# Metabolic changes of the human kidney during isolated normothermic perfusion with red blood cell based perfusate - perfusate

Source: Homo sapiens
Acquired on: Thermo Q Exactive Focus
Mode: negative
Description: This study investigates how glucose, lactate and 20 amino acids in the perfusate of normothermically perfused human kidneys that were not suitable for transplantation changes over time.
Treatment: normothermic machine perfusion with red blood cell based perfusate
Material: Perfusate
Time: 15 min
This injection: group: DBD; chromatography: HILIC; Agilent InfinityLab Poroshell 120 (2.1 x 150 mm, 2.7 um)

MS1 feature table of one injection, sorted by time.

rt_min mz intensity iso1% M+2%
1.50 312.379 9.2e4 - -
1.50 491.374 9.1e4 - -
1.50 335.367 8.3e4 - -
1.50 131.061 7.9e4 - -
1.50 179.107 7.7e4 - -
1.50 231.117 7.5e4 - -
1.50 173.072 7.3e4 - -
1.50 123.988 7.2e4 - -
1.50 451.342 7.0e4 - -
1.50 304.212 5.8e4 - -
1.50 173.082 5.7e4 - -
1.50 197.154 2.6e5 - -
1.50 243.196 2.6e5 - -
1.50 539.432 2.6e5 30 -
1.50 223.170 2.4e5 - -
1.50 445.332 2.2e5 - -
1.50 236.105 1.8e5 - -
1.50 213.149 1.8e5 - -
1.50 221.154 1.8e5 - -
1.50 398.485 1.8e5 - -
1.50 465.359 1.7e5 - -
1.50 537.415 1.7e5 - -
1.50 447.133 1.7e5 - -
1.50 449.363 1.5e5 - -
1.50 425.363 1.4e5 - -
1.50 145.050 1.3e5 - -
1.50 299.369 1.3e5 - -
1.50 519.405 1.2e5 - -
1.50 244.137 1.2e5 - -
1.50 302.984 1.1e5 - -
1.50 575.468 1.1e5 - -
1.50 167.107 1.1e5 - -
1.50 249.113 1.1e5 - -
1.50 463.342 1.1e5 - -
1.50 493.389 1.0e5 - -
1.50 573.451 1.0e5 - -
1.50 591.462 9.9e4 - -
1.50 239.165 8.5e4 - -
1.50 183.015 7.4e4 - -
1.50 329.152 7.3e4 - -
1.50 437.326 7.1e4 - -
1.50 147.066 6.9e4 - -
1.50 242.176 6.7e4 - -
1.50 249.151 5.3e4 - -
1.50 441.359 5.2e4 - -
1.51 166.983 2.9e5 - -
1.51 215.165 2.7e5 - -
1.51 416.156 2.4e5 - -
1.51 130.059 1.4e5 - -
1.51 329.232 1.4e5 - -
1.51 328.133 1.3e5 - -
1.51 221.082 1.2e5 - -
1.51 370.060 1.1e5 - -
1.51 183.139 1.0e5 - -
1.51 308.060 8.0e4 - -
1.51 146.908 6.8e4 - -
1.51 343.212 6.8e4 - -
1.51 399.348 6.7e4 - -
1.51 197.129 6.2e4 - -
1.52 167.020 2.3e5 - -
1.52 186.077 8.0e4 - -
1.52 167.057 6.2e4 - -
1.52 185.082 5.8e4 - -
1.52 155.107 5.6e4 - -
1.52 75.009 1.0e5 - -
1.52 96.976 8.4e4 - -
1.52 117.056 6.0e4 - -
1.53 348.094 2.8e5 - -
1.53 288.074 1.2e5 - -
1.53 239.032 9.5e4 - -
1.53 555.153 6.8e4 - -
1.53 118.004 5.3e4 - -
1.53 98.972 5.0e4 - -
1.53 143.035 3.2e4 - -
1.54 143.153 1.8e5 - -
1.54 150.056 1.0e5 - -
1.54 151.043 7.5e4 - -
1.54 127.897 3.9e4 - -
1.54 348.104 5.4e4 - -
1.54 182.009 3.8e4 - -
1.54 216.981 3.8e4 - -
1.55 85.029 6.4e4 - -
1.55 164.056 4.6e4 - -
1.55 152.986 3.8e4 - -
1.55 380.032 3.2e4 - -
1.56 236.971 9.7e4 - -
1.56 149.000 7.6e4 - -
1.56 428.103 7.1e4 - -
1.56 242.007 6.0e4 - -
1.56 235.953 5.8e4 - -
1.56 220.971 3.8e4 - -
1.56 173.957 3.5e4 - -
1.56 156.012 3.4e4 - -
1.56 430.193 3.3e4 - -
1.56 261.026 3.2e4 - -
1.56 368.081 1.6e5 - -
1.56 331.162 9.2e4 - -
1.56 355.166 4.1e4 - -
1.56 186.973 3.5e4 - -
1.56 344.036 3.5e4 - -
1.56 101.981 3.2e4 - -
1.57 133.050 2.9e5 - -
1.57 364.055 5.8e4 - -
1.57 147.004 4.1e4 - -
1.57 123.902 3.0e5 - -
1.57 99.006 1.3e5 - -
1.57 123.027 4.5e4 - -
1.58 168.050 5.4e4 - -
1.58 154.947 3.5e4 - -
1.59 125.900 9.8e4 - -
1.59 147.946 6.3e4 - -
1.59 83.025 5.4e4 - -
1.59 304.078 5.0e4 - -
1.59 169.025 3.8e4 - -
1.59 156.944 3.4e4 - -
1.59 119.000 3.3e4 - -
1.59 157.872 1.5e5 - -
1.60 123.021 4.0e4 - -
1.60 258.100 3.4e4 - -
1.61 143.061 2.0e5 - -
1.61 247.990 1.0e5 - -
1.61 268.166 9.8e4 - -
1.61 189.113 6.8e4 - -
1.61 159.869 4.5e4 - -
1.62 129.019 2.0e5 - -
1.62 173.043 7.9e4 - -
1.62 181.087 5.3e4 - -
1.62 343.284 3.9e4 - -
1.62 149.944 3.6e4 - -
1.62 233.039 3.2e4 - -
1.62 143.153 2.0e5 - -
1.62 101.024 1.5e5 - -
1.62 204.132 6.3e4 - -
1.62 116.071 4.8e4 - -
1.62 169.849 3.5e4 - -
1.62 145.098 3.5e4 - -
1.62 143.144 3.3e4 - -
1.63 115.004 2.2e5 - -
1.63 180.813 1.1e5 - -
1.63 158.090 8.8e4 - -
1.63 130.087 7.9e4 - -
1.63 319.140 5.9e4 - -
1.63 417.159 4.7e4 - -
1.63 226.114 4.5e4 - -
1.63 241.084 3.1e4 - -
1.63 137.036 9.9e4 - -
1.63 159.156 9.3e4 - -
1.63 201.113 8.5e4 - -
1.63 92.034 8.5e4 - -
1.63 399.166 7.2e4 - -
1.63 123.012 5.0e4 - -
1.63 300.094 4.9e4 - -
1.63 231.160 3.3e4 - -
1.63 119.070 3.2e4 - -
1.64 360.115 8.7e4 - -
1.64 187.051 4.3e4 - -
1.64 124.040 3.7e4 - -
1.64 179.918 3.2e4 - -
1.65 103.040 1.7e5 - -
1.65 159.157 7.0e4 - -
1.65 135.047 6.9e4 - -
1.65 159.050 5.5e4 - -
1.65 232.979 3.8e4 - -
1.66 181.009 6.3e4 - -
1.66 223.020 5.5e4 - -
1.66 113.022 1.1e5 - -
1.66 235.973 8.9e4 - -
1.66 180.999 5.2e4 - -
1.68 169.017 2.6e5 - -
1.68 234.976 2.5e5 - -
1.68 176.817 1.6e5 - -
1.68 217.878 1.0e5 - -
1.68 185.045 7.5e4 - -
1.68 244.897 7.3e4 - -
1.68 105.019 6.5e4 - -
1.68 153.992 3.4e4 - -
1.69 142.020 2.7e5 - -
1.69 178.815 2.5e5 - -
1.69 156.991 2.2e5 - -
1.69 143.155 1.1e5 - -
1.69 178.051 4.3e4 - -
1.69 254.961 3.9e4 - -
1.69 201.821 3.2e4 - -
1.69 306.013 3.4e4 - -
1.69 430.193 3.1e4 - -
1.70 185.118 2.9e5 - -
1.70 235.036 5.1e4 - -
1.70 142.918 4.3e4 - -
1.70 114.100 3.8e4 - -
1.70 319.212 1.5e5 - -
1.70 259.028 1.3e5 - -
1.70 173.118 6.9e4 - -
1.70 135.047 6.8e4 - -
1.70 139.113 5.2e4 - -
1.70 145.087 4.1e4 - -
1.70 268.031 3.7e4 - -
1.70 122.025 3.3e4 - -
1.70 244.080 3.2e4 - -
1.71 446.188 6.6e4 - -
1.71 213.110 4.0e4 - -
1.71 153.055 4.0e4 - -
1.71 198.113 3.7e4 - -
1.71 116.080 3.4e4 - -
1.71 174.059 6.8e4 - -
1.72 127.001 1.8e5 - -
1.72 255.090 3.7e4 - -
1.72 243.085 3.2e4 - -
1.74 190.859 1.5e5 - -
1.74 159.050 7.2e4 - -
1.74 370.158 7.0e4 - -
1.74 162.913 3.4e4 - -
1.76 245.894 2.9e5 - -
1.76 192.856 9.8e4 - -
1.76 432.151 3.8e4 - -
1.76 136.863 1.4e5 - -
1.76 171.831 8.4e4 - -
1.76 247.892 4.4e4 - -
1.76 292.115 4.0e4 - -
1.76 243.135 3.9e4 - -
1.76 208.934 3.1e4 - -
1.77 229.119 7.3e4 - -
1.77 214.022 5.1e4 - -
1.77 169.834 1.6e5 - -
1.77 344.037 6.1e4 - -
1.77 143.868 3.8e4 - -
1.78 218.876 2.7e5 - -
1.78 193.854 1.8e5 - -
1.78 167.837 1.3e5 - -
1.78 125.900 4.9e4 - -
1.78 195.851 3.7e4 - -
1.79 220.873 9.0e4 - -
1.80 230.869 3.2e4 - -
1.80 180.842 7.4e4 - -
1.80 235.808 4.9e4 - -
1.80 162.982 4.8e4 - -
1.82 161.109 9.3e4 - -
1.82 233.810 3.9e4 - -
1.86 143.062 1.5e5 - -
1.86 138.890 8.2e4 - -
1.86 178.844 7.6e4 - -
1.86 147.056 3.3e4 - -
1.87 208.789 4.1e4 - -
1.87 131.061 4.0e4 - -
1.88 155.866 6.3e4 - -
1.88 192.078 4.3e4 - -
1.88 159.157 3.9e4 - -
1.88 333.131 3.6e4 - -
1.88 143.153 1.5e5 - -
1.88 208.921 7.1e4 - -
1.89 153.868 9.6e4 - -
1.89 134.080 3.2e4 - -
1.90 235.120 6.0e4 - -
1.91 165.894 7.4e4 - -
1.91 125.900 3.6e4 - -
1.92 163.896 7.8e4 - -
1.92 194.093 5.0e4 - -
1.92 159.049 4.4e4 - -
1.92 362.041 4.4e4 - -
1.93 177.905 5.9e4 - -
1.93 216.853 2.9e5 - -
1.93 407.033 5.7e4 - -
1.94 217.854 6.6e4 - -
1.94 152.939 6.4e4 - -
1.94 254.997 5.7e4 - -
1.94 214.859 3.3e4 - -
1.95 131.944 2.1e5 - -
1.95 113.926 1.0e5 - -
1.95 128.949 1.0e5 - -
1.95 201.906 6.2e4 - -
1.95 338.067 4.5e4 - -
1.95 344.037 3.8e4 - -
1.95 100.933 2.2e5 - -
1.95 336.070 8.7e4 - -
1.95 207.012 4.7e4 - -
1.95 232.979 4.6e4 - -
1.95 179.902 4.0e4 - -
1.95 133.924 3.7e4 - -
1.96 255.090 1.7e5 - -
1.96 201.066 9.8e4 - -
1.96 118.969 8.8e4 - -
1.96 176.983 6.9e4 - -
1.96 183.097 5.7e4 - -
1.96 173.005 5.2e4 - -
1.96 294.183 4.5e4 - -
1.96 249.099 3.7e4 - -
1.96 185.027 3.7e4 - -
1.96 210.931 3.4e4 - -
1.96 301.128 3.2e4 - -
1.96 223.020 3.2e4 - -
1.96 172.958 2.9e5 - -
1.96 241.106 1.2e5 - -
1.96 430.193 8.9e4 - -
1.96 88.012 8.3e4 - -
1.96 217.034 7.1e4 - -
1.96 253.111 4.4e4 - -
1.96 309.204 4.3e4 - -
1.97 97.965 9.1e4 - -
1.97 243.062 3.7e4 - -
1.98 156.001 2.0e5 - -
1.98 124.984 1.2e5 - -
1.98 158.049 1.3e5 - -
1.98 151.043 7.8e4 - -
1.98 99.925 6.2e4 - -
1.98 194.049 4.4e4 - -
1.99 122.976 8.6e4 - -
1.99 224.077 5.4e4 - -
1.99 205.159 1.6e5 16 -
1.99 222.080 1.6e5 - -
1.99 307.264 1.5e5 - -
1.99 171.012 1.1e5 - -
1.99 193.087 7.0e4 - -
1.99 199.064 6.8e4 - -
1.99 180.033 6.2e4 - -
1.99 329.248 5.7e4 - -
1.99 76.970 4.6e4 - -
1.99 353.199 3.8e4 - -
1.99 214.988 3.3e4 - -
2.00 305.248 2.0e5 24 -
2.00 297.152 1.9e5 - -
2.00 120.035 1.2e5 - -
2.00 309.280 1.2e5 - -
2.00 367.358 1.0e5 - -
2.00 363.251 8.3e4 - -
2.00 446.188 6.5e4 - -
2.00 219.058 6.0e4 - -
2.00 399.221 5.8e4 - -
2.00 95.980 5.1e4 - -
2.00 295.264 4.9e4 - -
2.00 278.153 3.4e4 - -
2.00 136.991 3.3e4 - -
2.00 265.148 2.6e5 16 -
2.00 339.199 2.4e5 25 25
2.00 121.944 2.2e5 - -
2.00 311.295 2.1e5 26 -
2.00 301.217 1.7e5 - -
2.00 171.008 1.7e5 - -
2.00 343.265 1.4e5 - -
2.00 365.267 1.2e5 - -
2.00 339.208 1.2e5 - -
2.00 166.022 1.1e5 - -
2.00 341.222 8.7e4 - -
2.00 341.269 8.7e4 - -
2.00 344.285 7.9e4 - -
2.00 427.379 7.7e4 - -
2.00 341.249 6.6e4 - -
2.00 197.060 6.2e4 - -
2.00 133.992 5.9e4 - -
2.00 157.005 5.7e4 - -
2.00 185.049 5.7e4 - -
2.00 339.326 5.0e4 - -
2.00 342.270 4.9e4 - -
2.00 365.236 4.8e4 - -
2.00 381.373 4.6e4 - -
2.00 270.088 3.9e4 - -
2.00 279.960 3.2e4 - -
2.01 267.232 3.0e5 18 -
2.01 375.220 2.5e5 19 -
2.01 343.284 1.7e5 - -
2.01 349.204 1.5e5 - -
2.01 213.964 1.5e5 - -
2.01 325.054 1.2e5 - -
2.01 363.209 1.1e5 - -
2.01 236.096 1.1e5 - -
2.01 329.269 9.1e4 - -
2.01 309.173 8.7e4 - -
2.01 225.069 6.4e4 - -
2.01 137.024 5.8e4 - -
2.01 395.389 5.7e4 - -
2.01 249.094 5.4e4 - -
2.01 570.349 5.2e4 - -
2.01 297.279 4.9e4 - -
2.01 160.046 4.9e4 - -
2.01 194.987 4.7e4 - -
2.01 146.996 4.2e4 - -
2.01 343.219 3.9e4 - -
2.01 231.921 3.5e4 - -
2.01 173.990 3.5e4 - -
2.01 313.191 2.3e5 - -
2.01 337.235 2.1e5 - -
2.01 217.061 1.8e5 - -
2.01 511.473 1.7e5 - -
2.01 192.990 1.5e5 - -
2.01 399.348 1.4e5 - -
2.01 539.504 1.1e5 - -
2.01 329.922 1.0e5 - -
2.01 289.193 1.0e5 - -
2.01 143.154 9.0e4 - -
2.01 315.041 8.8e4 - -
2.01 542.318 8.6e4 - -
2.01 315.189 8.0e4 - -
2.01 210.842 7.1e4 - -
2.01 337.204 6.4e4 - -
2.01 425.363 6.4e4 - -
2.01 123.021 3.8e4 - -
2.01 258.991 3.3e4 - -
2.02 290.347 2.8e5 - -
2.02 278.995 1.9e5 - -
2.02 349.352 1.6e5 - -
2.02 174.887 1.6e5 - -
2.02 510.611 1.6e5 - -
